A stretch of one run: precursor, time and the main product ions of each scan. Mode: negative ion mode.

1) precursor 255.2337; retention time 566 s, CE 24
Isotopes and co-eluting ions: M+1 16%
255.233 | 100%; 253.217 | 1%

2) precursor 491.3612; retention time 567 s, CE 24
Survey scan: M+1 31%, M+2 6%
175.326 | 100%; 103.960 | 96%; 61.987 | 96%; 91.735 | 93%; 146.474 | 88%; 61.584 | 72%; 67.266 | 70%

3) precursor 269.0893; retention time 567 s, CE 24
59.013 | 100%; 267.233 | 24%; 237.871 | 15%; 189.150 | 14%; 231.028 | 14%; 58.088 | 12%; 123.948 | 12%; 155.146 | 12%; 56.992 | 9%

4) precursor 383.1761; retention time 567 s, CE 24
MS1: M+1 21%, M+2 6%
59.013 | 100%; 323.154 | 32%; 297.154 | 19%; 252.021 | 15%; 136.088 | 14%; 116.928 | 13%; 56.924 | 10%; 63.902 | 10%; 59.044 | 10%

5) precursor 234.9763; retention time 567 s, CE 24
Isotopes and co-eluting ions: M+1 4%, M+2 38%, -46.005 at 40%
59.013 | 100%; 233.155 | 7%; 207.952 | 5%; 234.977 | 5%; 201.943 | 3%; 191.984 | 3%; 92.076 | 3%; 83.024 | 3%; 61.987 | 2%; 79.047 | 2%

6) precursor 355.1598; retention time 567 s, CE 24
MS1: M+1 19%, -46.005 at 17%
355.159 | 100%; 116.928 | 35%; 113.023 | 32%; 115.936 | 31%; 225.069 | 30%; 69.033 | 27%; 325.293 | 27%; 178.003 | 26%; 114.895 | 24%

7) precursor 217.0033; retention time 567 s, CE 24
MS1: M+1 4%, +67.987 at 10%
171.885 | 100%; 61.987 | 44%; 59.012 | 34%; 170.887 | 27%; 217.003 | 25%; 215.010 | 21%; 174.992 | 19%; 116.927 | 14%; 125.891 | 11%; 85.944 | 9%; 161.207 | 8%; 63.084 | 7%

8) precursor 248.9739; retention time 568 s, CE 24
248.974 | 100%; 61.987 | 17%; 179.115 | 14%

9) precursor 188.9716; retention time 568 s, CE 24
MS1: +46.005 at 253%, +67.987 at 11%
160.976 | 100%; 188.972 | 34%; 61.987 | 33%; 143.868 | 21%; 156.075 | 18%; 100.997 | 18%

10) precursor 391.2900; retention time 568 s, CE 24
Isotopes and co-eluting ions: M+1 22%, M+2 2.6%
59.013 | 100%; 331.268 | 3%; 60.016 | 2%; 92.072 | 2%

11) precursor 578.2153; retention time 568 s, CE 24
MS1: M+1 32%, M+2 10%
61.987 | 100%; 567.037 | 22%; 80.099 | 17%; 61.990 | 17%

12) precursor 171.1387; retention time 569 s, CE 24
171.139 | 100%; 125.891 | 42%; 127.112 | 37%; 61.987 | 24%; 168.836 | 20%; 83.024 | 17%; 154.947 | 15%; 134.865 | 12%; 89.023 | 11%; 59.012 | 9%

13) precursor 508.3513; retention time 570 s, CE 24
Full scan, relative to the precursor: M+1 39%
61.987 | 100%; 59.012 | 41%; 284.763 | 21%; 70.013 | 20%; 204.258 | 18%; 61.990 | 17%

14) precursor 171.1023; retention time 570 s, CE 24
171.102 | 100%; 127.112 | 30%; 125.891 | 30%; 61.987 | 23%; 168.835 | 19%; 168.989 | 11%; 111.081 | 8%; 163.841 | 8%; 125.096 | 8%; 62.967 | 8%

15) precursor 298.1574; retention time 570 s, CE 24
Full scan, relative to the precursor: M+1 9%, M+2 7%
298.157 | 100%; 92.077 | 35%; 92.072 | 25%; 294.135 | 20%; 51.048 | 14%; 59.012 | 13%

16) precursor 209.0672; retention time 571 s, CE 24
209.066 | 100%; 61.987 | 29%; 76.969 | 26%; 177.860 | 25%; 91.920 | 25%; 89.925 | 17%; 176.858 | 17%; 59.013 | 17%; 139.003 | 16%

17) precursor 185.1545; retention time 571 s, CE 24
185.154 | 100%; 115.920 | 31%; 59.012 | 17%; 116.927 | 15%; 61.987 | 15%; 141.128 | 13%; 141.091 | 12%; 106.973 | 11%; 100.933 | 11%; 100.109 | 10%

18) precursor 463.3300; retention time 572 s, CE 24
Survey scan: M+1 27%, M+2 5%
59.013 | 100%; 61.987 | 67%; 92.074 | 17%; 449.318 | 13%; 148.012 | 13%; 125.144 | 12%; 123.915 | 12%; 107.963 | 11%

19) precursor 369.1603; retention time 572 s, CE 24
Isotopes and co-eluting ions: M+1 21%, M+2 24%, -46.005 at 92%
311.171 | 100%; 162.808 | 49%; 302.893 | 43%; 317.333 | 42%; 266.165 | 42%; 71.088 | 40%

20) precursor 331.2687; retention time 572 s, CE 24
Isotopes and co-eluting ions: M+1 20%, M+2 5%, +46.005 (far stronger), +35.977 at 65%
331.267 | 100%; 151.134 | 19%; 114.980 | 19%; 172.832 | 18%; 87.015 | 15%

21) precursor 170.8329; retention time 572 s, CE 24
170.833 | 100%; 125.892 | 44%; 61.987 | 41%; 127.112 | 38%; 168.989 | 20%; 59.013 | 18%; 92.075 | 16%; 153.090 | 16%; 168.837 | 15%; 125.096 | 15%; 89.023 | 13%; 169.123 | 13%; 132.854 | 13%; 165.791 | 12%; 57.033 | 11%; 141.091 | 11%

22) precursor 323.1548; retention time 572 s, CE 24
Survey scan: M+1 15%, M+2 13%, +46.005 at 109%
323.159 | 100%; 255.234 | 53%; 191.056 | 36%; 293.972 | 32%; 300.820 | 30%; 302.319 | 29%; 61.987 | 28%; 293.933 | 28%

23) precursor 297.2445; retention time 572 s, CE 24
297.244 | 100%; 185.969 | 21%; 236.871 | 19%

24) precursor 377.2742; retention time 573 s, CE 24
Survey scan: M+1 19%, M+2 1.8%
315.736 | 100%; 272.414 | 93%; 82.840 | 79%; 53.109 | 64%

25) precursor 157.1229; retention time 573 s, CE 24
115.920 | 100%; 157.123 | 70%; 100.932 | 29%; 113.925 | 27%; 59.012 | 8%; 98.938 | 8%; 57.974 | 6%; 113.096 | 5%; 99.924 | 4%; 89.023 | 4%; 116.927 | 3%; 92.073 | 3%; 132.923 | 2%; 85.065 | 2%

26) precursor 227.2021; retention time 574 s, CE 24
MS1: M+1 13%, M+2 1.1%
227.202 | 100%; 92.073 | 5%; 61.987 | 5%; 225.186 | 3%; 59.012 | 3%; 222.148 | 3%; 154.046 | 3%; 129.055 | 2%; 60.051 | 2%

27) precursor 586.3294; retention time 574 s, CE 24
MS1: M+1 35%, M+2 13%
61.987 | 100%; 255.234 | 12%; 426.969 | 9%; 205.142 | 8%; 289.981 | 8%; 58.952 | 6%

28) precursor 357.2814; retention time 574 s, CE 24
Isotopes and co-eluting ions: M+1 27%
357.282 | 100%; 116.928 | 59%; 231.209 | 57%; 61.943 | 41%

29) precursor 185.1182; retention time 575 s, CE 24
185.118 | 100%; 92.074 | 54%; 115.919 | 53%; 141.127 | 27%; 183.139 | 24%; 84.969 | 21%; 61.987 | 21%

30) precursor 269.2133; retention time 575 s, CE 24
269.214 | 100%; 59.013 | 87%; 267.233 | 31%; 237.873 | 13%; 179.138 | 13%; 238.869 | 12%; 216.798 | 10%

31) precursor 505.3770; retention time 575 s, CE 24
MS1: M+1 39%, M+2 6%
59.013 | 100%; 92.074 | 19%; 459.326 | 8%; 427.442 | 7%; 187.160 | 7%; 209.013 | 6%; 101.129 | 6%

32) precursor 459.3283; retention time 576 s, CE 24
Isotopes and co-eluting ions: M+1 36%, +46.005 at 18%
459.329 | 100%; 92.072 | 48%; 350.876 | 26%; 182.146 | 24%; 126.003 | 23%

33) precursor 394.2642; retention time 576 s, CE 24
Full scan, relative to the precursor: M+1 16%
59.013 | 100%; 61.987 | 34%; 325.185 | 13%; 60.016 | 12%; 311.170 | 10%; 293.040 | 8%; 160.873 | 7%; 289.290 | 7%; 168.100 | 6%

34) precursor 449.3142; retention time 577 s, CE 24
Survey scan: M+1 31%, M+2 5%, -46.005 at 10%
92.075 | 100%; 181.841 | 77%; 193.248 | 61%; 61.987 | 61%; 129.072 | 59%; 55.959 | 52%; 57.902 | 44%

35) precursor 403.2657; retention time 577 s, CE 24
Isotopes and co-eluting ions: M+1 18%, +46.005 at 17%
403.265 | 100%; 269.035 | 43%; 350.937 | 26%; 288.005 | 25%; 270.036 | 24%; 200.861 | 23%; 108.941 | 23%; 59.044 | 19%

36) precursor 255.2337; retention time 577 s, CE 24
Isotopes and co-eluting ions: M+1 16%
255.233 | 100%; 253.218 | 1%

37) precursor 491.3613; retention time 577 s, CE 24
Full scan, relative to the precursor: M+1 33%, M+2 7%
92.075 | 100%; 121.028 | 29%; 70.695 | 27%; 80.578 | 27%; 148.223 | 27%; 113.805 | 27%; 80.261 | 25%; 162.451 | 23%

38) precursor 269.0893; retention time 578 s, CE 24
59.013 | 100%; 267.233 | 31%; 236.871 | 26%; 237.871 | 26%; 263.986 | 23%; 236.094 | 22%; 178.122 | 21%; 234.852 | 19%

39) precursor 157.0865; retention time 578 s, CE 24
115.920 | 100%; 100.933 | 25%; 113.925 | 19%; 157.087 | 13%; 98.938 | 8%; 59.012 | 7%; 113.096 | 5%; 116.927 | 5%; 57.974 | 5%; 99.925 | 4%; 89.023 | 2%

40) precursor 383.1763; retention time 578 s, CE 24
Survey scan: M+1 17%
59.012 | 100%; 323.154 | 28%; 61.987 | 12%; 61.887 | 11%

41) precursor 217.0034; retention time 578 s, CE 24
171.885 | 100%; 59.012 | 53%; 215.010 | 48%; 61.987 | 36%; 174.992 | 33%; 170.888 | 21%; 217.003 | 19%; 199.851 | 17%; 116.928 | 16%; 122.145 | 10%; 97.865 | 9%

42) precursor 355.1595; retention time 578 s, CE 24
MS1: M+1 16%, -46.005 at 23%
355.159 | 100%; 116.928 | 47%; 61.987 | 34%; 54.030 | 31%

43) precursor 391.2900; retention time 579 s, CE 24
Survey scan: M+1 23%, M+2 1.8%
59.013 | 100%; 92.072 | 2%; 92.077 | 2%; 60.016 | 2%; 61.987 | 1%; 345.012 | 1%; 332.275 | 1%; 334.148 | 1%; 330.741 | 1%

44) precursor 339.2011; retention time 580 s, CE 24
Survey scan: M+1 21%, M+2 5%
339.201 | 100%; 61.987 | 3%; 92.075 | 2%; 183.012 | 2%; 208.886 | 1%; 85.936 | 1%

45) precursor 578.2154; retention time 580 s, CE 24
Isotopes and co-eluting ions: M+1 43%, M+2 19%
61.987 | 100%; 210.171 | 18%; 162.033 | 17%; 61.990 | 16%; 110.064 | 15%; 70.058 | 14%

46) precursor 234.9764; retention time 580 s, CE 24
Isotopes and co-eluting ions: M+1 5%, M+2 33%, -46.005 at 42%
59.013 | 100%; 191.983 | 7%; 207.952 | 6%; 234.977 | 4%; 53.030 | 2%

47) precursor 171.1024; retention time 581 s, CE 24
171.102 | 100%; 125.891 | 29%; 127.112 | 28%; 61.987 | 23%; 92.074 | 15%; 89.023 | 13%; 168.990 | 9%; 169.087 | 9%; 99.080 | 9%; 71.049 | 8%; 134.865 | 8%; 136.862 | 7%; 84.023 | 7%; 98.968 | 7%; 71.898 | 7%; 59.013 | 7%

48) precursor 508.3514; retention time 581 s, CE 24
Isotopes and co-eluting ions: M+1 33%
61.987 | 100%; 59.012 | 53%; 92.073 | 18%; 462.139 | 16%; 149.810 | 15%; 104.014 | 15%; 500.744 | 14%; 134.094 | 14%

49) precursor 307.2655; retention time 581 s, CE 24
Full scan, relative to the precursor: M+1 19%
307.266 | 100%; 61.987 | 34%; 136.873 | 26%; 55.586 | 21%; 55.518 | 20%; 50.084 | 16%

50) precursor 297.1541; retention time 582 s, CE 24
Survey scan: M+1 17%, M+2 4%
297.154 | 100%; 92.077 | 4%; 183.013 | 4%; 99.939 | 3%; 92.072 | 3%; 206.770 | 3%; 295.270 | 3%; 111.871 | 2%; 110.147 | 2%

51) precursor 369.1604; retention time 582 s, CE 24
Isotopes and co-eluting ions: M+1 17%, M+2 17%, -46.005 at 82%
92.073 | 100%; 265.199 | 68%; 58.962 | 57%; 86.028 | 56%; 59.024 | 52%

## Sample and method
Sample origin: Homo sapiens
Acquired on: Thermo Q Exactive Orbitrap
Run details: material: cultured cells; strain: mobilized peripheral blood CD34+ cells; chromatography: Reversed phase; ACQUITY UPLC HSS T3 (150 x 2.1mm,1.8um); group: mPB-CD34+
Title: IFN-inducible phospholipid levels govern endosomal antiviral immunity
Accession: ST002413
